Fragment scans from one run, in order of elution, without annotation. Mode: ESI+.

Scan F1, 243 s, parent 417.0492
Tall, over 33%:
126.0415, 182.9956, 261.0270, 262.9460, 300.9882, 301.0158, 304.9174, 321.0460, 322.3943, 342.8542, 357.9393, 381.0438, 398.9020, 417.0464

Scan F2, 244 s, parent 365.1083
Tall, over 33%:
365.1055
Medium, 8 to 33%:
185.0420, 203.0526
Short, up to 8%:
105.9663, 120.9863, 148.0188, 183.0157, 185.0691, 206.0443, 209.0529, 225.0096, 263.9625, 287.0064, 363.0368

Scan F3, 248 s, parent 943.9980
Tall, over 33%:
245.0668, 323.3084, 365.1049, 367.1103, 463.5216, 506.6152, 535.3170, 600.8614, 670.1128, 702.7787, 758.8926, 798.2032, 892.5617, 943.9884

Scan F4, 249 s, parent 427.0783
Tall, over 33%:
134.9696, 140.0303, 149.9901, 152.9840, 261.0310, 262.0303, 279.0328, 308.0226, 321.0371, 324.0591, 339.2575, 362.0991, 401.0730, 427.0735

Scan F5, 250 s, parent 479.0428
Tall, over 33%:
150.0607, 194.9323, 227.9767, 228.0278, 292.9434, 320.0374, 324.9162, 341.9592, 351.0147, 354.9720, 365.1039, 368.9037, 432.5204, 479.0411

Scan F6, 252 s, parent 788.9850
Tall, over 33%:
328.0754, 365.0983, 365.1098, 365.1208, 389.4362, 416.9446, 431.4996, 444.9644, 452.9504, 464.8682, 488.8976, 515.0352, 602.4376, 694.9540

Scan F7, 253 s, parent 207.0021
Tall, over 33%:
112.0730, 116.0153, 121.8629, 124.0131, 132.1036, 133.9847, 135.0250, 144.0362, 156.0245, 165.0115, 168.9809, 173.0514, 174.9556, 184.9707

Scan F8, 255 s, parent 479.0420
Tall, over 33%:
110.9789, 140.0706, 146.9969, 213.2404, 246.9885, 256.9712, 269.9729, 316.9915, 318.9814, 321.0540, 329.9042, 347.9879, 362.1006, 423.8775

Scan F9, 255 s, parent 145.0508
Tall, over 33%:
88.9659, 99.9905, 115.9682, 124.9715, 125.9832, 134.9488, 134.9843, 142.9830, 143.0282, 143.0806
Medium, 8 to 33%:
104.0057

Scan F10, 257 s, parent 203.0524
Tall, over 33%:
123.0569, 124.0375, 128.9932, 132.9370, 133.9813, 139.0882, 143.0022, 162.9752, 168.9939, 172.9678, 174.9850, 180.9804, 192.0551, 197.9403

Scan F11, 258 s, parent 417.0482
Tall, over 33%:
149.0247, 181.9759, 228.9329, 259.0032, 261.0237, 284.0423, 318.9213, 336.8662, 339.8589, 340.9451, 350.9144, 360.9448, 363.0823, 395.4767

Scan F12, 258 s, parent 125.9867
Tall, over 33%:
73.9667, 95.0298, 97.9939, 110.9747, 115.9705, 116.0090, 124.0397
Medium, 8 to 33%:
115.0043, 115.0257

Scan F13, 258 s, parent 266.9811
Tall, over 33%:
122.0691, 134.9387, 174.9969, 193.0073, 218.9580, 219.0152, 225.1389, 230.0477, 234.9490, 237.0265, 248.9730, 249.9639
Medium, 8 to 33%:
160.9955, 241.0164

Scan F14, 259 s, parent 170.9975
Tall, over 33%:
106.9637, 110.9730, 116.9307, 119.0167, 119.9995, 128.9867, 133.9773, 134.9415, 142.9865, 143.0212, 147.0163, 152.9517, 154.9591, 157.0228

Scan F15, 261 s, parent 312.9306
Tall, over 33%:
276.9051, 294.9166
Medium, 8 to 33%:
46.9727, 150.9833, 209.9858, 221.0512, 225.0644, 258.8986, 267.0411, 275.0078, 276.0940, 294.1043, 294.9516, 299.9261

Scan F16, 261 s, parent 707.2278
Tall, over 33%:
365.1034
Medium, 8 to 33%:
185.0408, 191.0423, 203.0531, 225.0077, 281.0691, 283.0243, 366.1116, 481.2103, 534.0990, 546.6423, 548.2850, 580.6367, 597.3231

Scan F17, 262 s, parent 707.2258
Tall, over 33%:
365.1073
Medium, 8 to 33%:
140.0799, 186.8185, 264.0047, 307.0524, 319.0138, 362.1000, 366.1159, 367.0786, 381.0784, 533.1579, 597.6730, 617.0044, 625.3472

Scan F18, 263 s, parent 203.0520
Tall, over 33%:
120.9548, 132.0303, 156.9770, 161.0180, 184.9704
Medium, 8 to 33%:
110.9747, 121.0321, 138.0299, 153.0405, 154.9570, 161.0609, 190.9787, 197.0206, 198.9937

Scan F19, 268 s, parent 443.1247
Tall, over 33%:
127.0392, 170.9933, 237.0139, 240.0149, 263.0584, 298.0069, 319.6853, 326.9883, 328.1906, 365.8807, 373.9483, 381.3383, 415.8289, 425.8866

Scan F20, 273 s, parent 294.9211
Tall, over 33%:
95.0103, 126.0189, 152.9938, 174.9509, 176.0364, 198.0073, 214.0021, 222.9267, 228.0157, 234.9532, 260.9239, 269.9149, 276.1423, 280.9331

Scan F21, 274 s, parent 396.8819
Tall, over 33%:
174.0313, 176.9957, 185.9060, 206.9930, 241.8888, 249.0213, 272.8972, 275.0733, 285.8819, 294.9143, 322.9223, 328.8754, 349.3695, 354.8907

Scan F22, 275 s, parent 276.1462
Tall, over 33%:
158.9340, 180.9436, 180.9656, 184.0341, 188.0027, 189.0103, 198.9594, 201.9506, 216.9405, 219.0182, 230.0505, 234.9518, 240.0055, 252.9601

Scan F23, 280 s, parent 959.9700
Tall, over 33%:
959.9612
Medium, 8 to 33%:
255.7453, 334.9085, 365.1126, 458.2401, 646.8256, 812.3817, 819.7111, 850.5641, 907.7371, 922.9552, 925.6340, 928.2924, 954.6681

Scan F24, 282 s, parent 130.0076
Tall, over 33%:
116.9342, 117.0008, 118.0040, 118.9690, 126.9665, 130.0066

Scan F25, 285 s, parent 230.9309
Tall, over 33%:
89.0635, 139.9974, 146.0219, 163.0917, 168.0128, 171.0063, 200.0432, 200.9462, 214.9430
Medium, 8 to 33%:
106.0666, 170.0323, 182.9364, 194.9518, 212.9570

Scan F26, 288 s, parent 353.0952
Tall, over 33%:
170.0341, 173.0281, 177.0065, 182.9752, 191.0409, 252.8781, 254.0593, 264.0014, 272.0680, 293.8738, 298.0654, 309.0500, 319.9167, 329.8916

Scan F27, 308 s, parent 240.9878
Tall, over 33%:
162.9733, 180.9836, 190.9827
Medium, 8 to 33%:
101.0054, 140.0163, 145.0621, 146.0243, 156.9355, 164.9691, 200.9435, 207.1505, 209.0515, 211.9645, 236.9863

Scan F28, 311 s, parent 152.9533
Tall, over 33%:
116.9338, 134.9407, 152.9529
Medium, 8 to 33%:
95.9997, 110.9800, 114.0082, 114.9893, 116.8846, 120.9863, 122.9787, 129.0083, 129.9929, 136.9374, 142.9902

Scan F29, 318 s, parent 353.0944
Tall, over 33%:
191.0369, 272.0653, 353.0917
Medium, 8 to 33%:
152.0287, 170.0361, 170.9995, 179.0393, 182.0352, 200.0441, 219.0171, 260.9603, 274.0652, 277.0135, 281.0732

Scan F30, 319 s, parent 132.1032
Tall, over 33%:
75.0449, 88.9537, 106.9660, 109.0639, 115.9692, 116.0005, 116.9341, 124.9743, 130.0883, 130.1654
Short, up to 8%:
68.9718

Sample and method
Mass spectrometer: maXis
Dose: 8 mg per 100 uL
Run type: medium control
Material: plant feed
Data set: Autism MIA mouse model 20140808
Keywords: proteomics
